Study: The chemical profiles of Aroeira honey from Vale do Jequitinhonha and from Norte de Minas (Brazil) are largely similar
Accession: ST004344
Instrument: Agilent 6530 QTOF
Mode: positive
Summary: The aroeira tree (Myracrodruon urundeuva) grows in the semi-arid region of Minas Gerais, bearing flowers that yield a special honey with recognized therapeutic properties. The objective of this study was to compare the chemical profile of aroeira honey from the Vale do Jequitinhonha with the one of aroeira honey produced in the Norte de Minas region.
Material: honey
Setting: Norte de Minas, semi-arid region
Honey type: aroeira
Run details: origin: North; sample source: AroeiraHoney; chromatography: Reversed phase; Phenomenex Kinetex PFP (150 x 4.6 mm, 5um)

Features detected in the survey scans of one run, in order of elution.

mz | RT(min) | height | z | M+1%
255.110 | 10.12 | 2.9e3 | - | -
363.199 | 10.12 | 2.9e3 | - | -
257.102 | 10.12 | 1.3e3 | - | -
105.032 | 10.12 | 1.0e3 | - | -
245.079 | 10.12 | 9.9e2 | - | -
151.111 | 10.12 | 1.8e3 | - | -
109.068 | 10.12 | 1.5e3 | - | -
230.078 | 10.12 | 1.4e3 | - | -
348.103 | 10.12 | 1.3e3 | - | -
150.129 | 10.12 | 1.0e3 | - | -
206.079 | 10.13 | 2.1e3 | - | -
136.076 | 10.13 | 2.0e3 | - | -
176.071 | 10.13 | 1.9e3 | - | -
333.149 | 10.13 | 1.7e3 | - | -
362.196 | 10.13 | 1.4e3 | - | -
133.100 | 10.13 | 1.3e3 | - | -
132.044 | 10.14 | 3.3e3 | - | -
206.081 | 10.14 | 3.2e3 | - | -
342.140 | 10.14 | 2.4e3 | - | -
300.122 | 10.14 | 2.1e3 | - | -
295.143 | 10.14 | 2.0e3 | - | -
377.086 | 10.14 | 1.1e3 | - | -
383.096 | 10.15 | 4.2e3 | - | -
133.063 | 10.15 | 2.0e3 | - | -
333.189 | 10.15 | 1.9e3 | - | -
343.131 | 10.15 | 1.9e3 | - | -
231.077 | 10.15 | 1.6e3 | - | -
185.072 | 10.15 | 1.3e3 | - | -
413.063 | 10.15 | 1.1e3 | - | -
360.166 | 10.15 | 1.1e3 | - | -
148.075 | 10.16 | 1.9e3 | - | -
111.091 | 10.16 | 1.1e3 | - | -
254.118 | 10.16 | 1.1e3 | - | -
132.082 | 10.16 | 1.0e3 | - | -
223.063 | 10.16 | 9.9e2 | - | -
367.076 | 10.17 | 3.9e3 | 1 | 23
476.307 | 10.18 | 1.9e3 | - | -
267.113 | 10.18 | 1.7e3 | - | -
363.114 | 10.18 | 1.3e3 | - | -
110.008 | 10.18 | 3.1e3 | - | -
314.128 | 10.18 | 2.1e3 | - | -
459.280 | 10.18 | 2.0e3 | - | -
251.126 | 10.18 | 1.2e3 | - | -
261.117 | 10.19 | 1.4e3 | - | -
134.941 | 10.19 | 1.3e3 | - | -
103.054 | 10.19 | 1.2e3 | - | -
227.110 | 10.20 | 3.3e3 | - | -
180.102 | 10.20 | 2.4e3 | - | -
162.090 | 10.20 | 2.4e3 | - | -
161.059 | 10.20 | 2.0e3 | - | -
112.075 | 10.20 | 1.1e3 | - | -
169.076 | 10.20 | 9.9e2 | - | -
118.916 | 10.21 | 2.4e3 | - | -
279.159 | 10.21 | 1.5e3 | - | -
127.073 | 10.21 | 1.4e3 | - | -
200.106 | 10.21 | 1.4e3 | - | -
388.135 | 10.21 | 1.0e3 | - | -
441.295 | 10.21 | 1.0e3 | - | -
309.158 | 10.22 | 1.9e3 | - | -
109.067 | 10.22 | 1.6e3 | - | -
134.059 | 10.22 | 1.4e3 | - | -
213.074 | 10.22 | 1.4e3 | - | -
455.180 | 10.23 | 3.0e3 | 1 | 35
309.161 | 10.23 | 2.8e3 | 1 | 24
233.077 | 10.23 | 1.7e3 | - | -
137.059 | 10.23 | 1.6e3 | - | -
211.027 | 10.23 | 1.4e3 | - | -
129.069 | 10.23 | 1.4e3 | - | -
125.095 | 10.23 | 1.3e3 | - | -
179.068 | 10.23 | 1.2e3 | - | -
388.129 | 10.23 | 1.1e3 | - | -
209.153 | 10.23 | 1.6e3 | - | -
249.146 | 10.23 | 1.4e3 | - | -
147.081 | 10.23 | 1.3e3 | - | -
120.908 | 10.23 | 9.8e2 | - | -
205.017 | 10.23 | 9.7e2 | - | -
495.242 | 10.24 | 1.6e3 | - | -
265.024 | 10.24 | 1.5e3 | - | -
150.125 | 10.24 | 1.3e3 | - | -
347.164 | 10.24 | 1.1e3 | - | -
274.106 | 10.24 | 1.0e3 | - | -
152.902 | 10.24 | 9.8e2 | - | -
297.239 | 10.25 | 2.1e3 | - | -
158.154 | 10.25 | 1.6e3 | - | -
211.084 | 10.25 | 1.6e3 | - | -
181.085 | 10.25 | 1.4e3 | - | -
259.152 | 10.25 | 1.3e3 | - | -
139.073 | 10.25 | 1.0e3 | - | -
381.143 | 10.26 | 2.4e3 | - | -
317.118 | 10.27 | 1.5e3 | - | -
241.100 | 10.27 | 1.4e3 | - | -
261.127 | 10.27 | 1.4e3 | - | -
211.088 | 10.27 | 1.3e3 | - | -
153.128 | 10.28 | 1.7e3 | - | -
420.156 | 10.29 | 3.1e3 | - | -
273.099 | 10.29 | 1.6e3 | - | -
373.144 | 10.29 | 1.3e3 | - | -
141.127 | 10.29 | 1.3e3 | - | -
270.131 | 10.29 | 1.2e3 | - | -
269.129 | 10.30 | 3.5e3 | - | -
372.167 | 10.30 | 1.3e3 | - | -
135.116 | 10.31 | 2.0e3 | - | -
297.096 | 10.31 | 1.5e3 | - | -
186.147 | 10.31 | 1.4e3 | - | -
323.138 | 10.31 | 1.3e3 | - | -
440.188 | 10.31 | 1.1e3 | - | -
126.947 | 10.31 | 1.0e3 | - | -
165.126 | 10.32 | 2.5e3 | - | -
160.074 | 10.32 | 2.4e3 | - | -
108.079 | 10.32 | 2.4e3 | - | -
351.139 | 10.32 | 2.3e3 | - | -
147.115 | 10.32 | 1.8e3 | - | -
159.067 | 10.33 | 4.4e3 | - | -
119.085 | 10.33 | 3.2e3 | - | -
543.169 | 10.33 | 2.4e3 | 1 | 38
309.102 | 10.33 | 2.1e3 | - | -
161.132 | 10.33 | 2.0e3 | - | -
441.800 | 10.33 | 1.3e3 | - | -
104.107 | 10.33 | 1.0e3 | - | -
475.208 | 10.33 | 1.0e3 | - | -
135.043 | 10.34 | 4.0e3 | - | -
439.187 | 10.34 | 3.4e3 | - | -
189.127 | 10.34 | 3.0e3 | - | -
121.100 | 10.34 | 2.3e3 | - | -
109.065 | 10.34 | 1.9e3 | - | -
111.086 | 10.34 | 1.1e3 | - | -
133.100 | 10.34 | 1.7e3 | - | -
416.250 | 10.34 | 1.5e3 | - | -
497.191 | 10.34 | 1.0e3 | - | -
356.112 | 10.35 | 2.2e3 | - | -
167.105 | 10.35 | 1.5e3 | - | -
107.049 | 10.35 | 1.2e3 | - | -
167.034 | 10.35 | 1.1e3 | - | -
356.109 | 10.36 | 3.2e3 | 1 | 28
227.103 | 10.36 | 1.9e3 | - | -
149.060 | 10.36 | 1.6e3 | - | -
267.113 | 10.36 | 1.5e3 | - | -
197.072 | 10.36 | 1.3e3 | - | -
270.114 | 10.36 | 1.1e3 | - | -
288.120 | 10.37 | 1.8e3 | - | -
109.074 | 10.37 | 1.1e3 | - | -
289.123 | 10.37 | 9.7e2 | - | -
141.958 | 10.38 | 1.3e3 | - | -
441.804 | 10.38 | 1.3e3 | - | -
116.928 | 10.38 | 1.0e3 | - | -
367.128 | 10.39 | 4.4e3 | 1 | 26
348.131 | 10.39 | 1.5e3 | - | -
105.034 | 10.39 | 1.2e3 | - | -
348.125 | 10.39 | 2.1e3 | - | -
943.994 | 10.39 | 1.4e3 | - | -
284.111 | 10.39 | 1.4e3 | - | -
215.127 | 10.39 | 1.3e3 | - | -
361.140 | 10.40 | 1.2e3 | - | -
137.095 | 10.40 | 1.2e3 | - | -
481.255 | 10.40 | 1.0e3 | - | -
257.069 | 10.41 | 1.1e3 | - | -
265.101 | 10.41 | 1.0e3 | - | -
119.085 | 10.42 | 2.9e3 | - | -
315.137 | 10.42 | 2.6e3 | - | -
118.914 | 10.42 | 1.5e3 | - | -
289.122 | 10.42 | 1.2e3 | - | -
273.128 | 10.43 | 1.3e3 | - | -
204.980 | 10.43 | 9.7e2 | - | -
120.081 | 10.44 | 3.1e3 | - | -
165.128 | 10.44 | 2.4e3 | - | -
309.099 | 10.44 | 1.5e3 | - | -
161.132 | 10.44 | 1.5e3 | - | -
195.031 | 10.44 | 1.3e3 | - | -
421.205 | 10.44 | 1.3e3 | - | -
123.080 | 10.45 | 4.0e3 | - | -
131.085 | 10.45 | 1.3e3 | - | -
109.028 | 10.45 | 1.3e3 | - | -
144.079 | 10.45 | 1.1e3 | - | -
303.143 | 10.45 | 1.1e3 | - | -
150.099 | 10.45 | 1.1e3 | - | -
252.152 | 10.45 | 1.0e3 | - | -
162.114 | 10.45 | 9.7e2 | - | -
107.075 | 10.45 | 3.3e3 | - | -
207.099 | 10.45 | 2.2e3 | - | -
441.299 | 10.45 | 1.4e3 | - | -
139.074 | 10.45 | 1.2e3 | - | -
232.133 | 10.46 | 2.7e3 | - | -
249.110 | 10.46 | 1.2e3 | - | -
217.102 | 10.46 | 9.9e2 | - | -
497.190 | 10.47 | 2.5e3 | - | -
133.927 | 10.47 | 1.9e3 | - | -
520.329 | 10.47 | 1.7e3 | - | -
321.092 | 10.47 | 1.5e3 | - | -
127.036 | 10.47 | 1.3e3 | - | -
111.084 | 10.47 | 1.1e3 | - | -
183.091 | 10.48 | 4.3e3 | - | -
371.159 | 10.48 | 1.8e3 | - | -
287.109 | 10.48 | 1.8e3 | - | -
503.306 | 10.48 | 1.6e3 | - | -
219.059 | 10.48 | 1.6e3 | - | -
195.032 | 10.49 | 2.9e3 | - | -
229.016 | 10.49 | 2.1e3 | - | -
235.025 | 10.49 | 1.4e3 | - | -
388.130 | 10.49 | 1.3e3 | - | -
328.143 | 10.49 | 1.2e3 | - | -
